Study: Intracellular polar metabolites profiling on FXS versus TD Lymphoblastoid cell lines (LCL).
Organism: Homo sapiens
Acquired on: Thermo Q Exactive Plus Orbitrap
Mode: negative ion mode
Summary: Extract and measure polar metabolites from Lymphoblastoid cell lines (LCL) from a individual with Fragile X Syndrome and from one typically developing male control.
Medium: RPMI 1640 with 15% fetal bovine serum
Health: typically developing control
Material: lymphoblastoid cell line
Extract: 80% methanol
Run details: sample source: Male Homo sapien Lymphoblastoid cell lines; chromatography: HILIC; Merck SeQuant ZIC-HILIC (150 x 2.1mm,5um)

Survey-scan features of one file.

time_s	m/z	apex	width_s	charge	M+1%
255	121.028	7.0e5	21	-	-
257	83.024	9.0e5	7	-	-
261	129.091	1.3e6	6	-	-
261	110.974	8.0e5	7	-	-
261	220.090	5.1e5	17	-	-
261	439.212	9.9e5	15	1	23
262	107.035	2.9e6	9	-	-
262	122.024	2.5e6	7	-	-
262	83.024	1.9e6	6	-	-
262	136.050	5.1e5	6	-	-
264	73.028	6.6e5	137	-	-
268	218.103	9.8e6	17	1	9
268	129.091	1.3e6	10	-	-
268	437.214	7.0e5	13	1	21
274	122.024	2.7e6	34	-	-
274	166.017	8.0e5	6	-	-
274	307.112	1.0e6	23	-	-
275	89.023	1.3e6	14	-	-
275	112.050	5.2e5	16	-	-
277	107.035	4.0e6	45	-	-
277	83.024	1.8e6	6	-	-
277	82.953	1.1e6	11	-	-
277	134.035	6.6e5	23	-	-
277	136.050	5.2e5	24	-	-
277	150.066	4.8e5	53	-	-
278	130.050	7.1e5	19	1	6
281	181.050	2.6e6	16	1	10
281	166.017	1.3e6	13	-	-
281	330.065	6.6e5	20	1	23
282	171.032	4.6e6	22	2	22
282	298.075	7.0e5	17	-	-
283	343.073	2.3e7	22	-	-
283	299.083	8.7e5	21	1	21
283	345.079	6.2e5	20	-	-
284	91.029	9.7e5	29	1	7
284	118.040	6.7e5	17	-	-
284	130.040	5.8e5	32	1	10
286	344.076	5.0e6	21	-	-
287	196.028	1.0e6	16	1	6
288	164.071	1.3e6	14	1	10
292	91.029	7.7e5	9	-	-
294	129.091	1.3e6	14	-	-
295	89.023	3.9e6	7	-	-
303	89.023	3.2e7	6	-	-
303	160.061	1.4e6	16	-	-
304	91.029	8.2e5	14	1	5
304	91.039	7.3e5	25	-	-
305	83.024	1.7e6	30	-	-
305	129.091	1.4e6	6	-	-
305	82.028	6.7e5	7	-	-
308	89.023	5.8e7	7	1	4
308	176.046	1.9e6	16	1	9
308	94.979	1.6e6	57	-	-
310	187.041	1.2e6	12	1	7
310	166.053	9.6e5	75	-	-
311	146.045	6.1e5	10	-	-
313	89.023	5.7e7	10	-	-
314	83.024	1.6e6	7	-	-
314	166.053	8.7e5	13	-	-
317	130.086	3.9e6	22	1	7
320	146.965	3.4e6	19	-	-
321	107.035	4.8e6	17	1	6
321	109.039	2.3e6	23	-	-
321	83.024	1.8e6	6	1	4
321	131.035	1.2e6	19	-	-
321	157.051	9.4e5	22	1	8
321	134.035	9.3e5	22	-	-
321	120.056	8.7e5	22	-	-
321	118.040	8.5e5	13	-	-
321	130.040	7.9e5	6	-	-
321	133.051	7.6e5	17	-	-
321	136.050	7.4e5	29	-	-
321	107.043	6.1e5	22	1	10
321	150.066	6.1e5	29	-	-
321	147.067	5.8e5	14	-	-
323	89.023	1.9e7	9	-	-
323	209.949	3.3e6	10	1	13
323	129.091	1.3e6	10	-	-
323	243.899	6.1e5	6	-	-
327	83.024	1.6e6	7	-	-
329	92.024	7.4e5	20	1	5
331	217.083	7.9e5	16	-	-
333	129.037	4.2e6	7	1	9
333	115.075	3.2e6	7	-	-
333	213.012	9.7e5	11	1	9
333	128.028	4.7e5	7	-	-
334	130.086	4.0e6	13	-	-
334	123.044	1.1e6	129	-	-
336	128.034	7.8e7	16	-	-
336	89.023	1.1e7	10	-	-
336	122.024	2.9e6	107	-	-
337	257.078	6.7e5	11	1	15
338	83.024	1.5e6	9	-	-
338	279.060	1.3e6	13	1	10
338	93.033	1.3e6	105	-	-
338	150.016	4.9e5	21	-	-
340	126.904	1.3e6	7	-	-
341	129.038	2.9e6	6	-	-
343	89.023	8.7e6	10	-	-
346	148.043	6.6e5	13	-	-
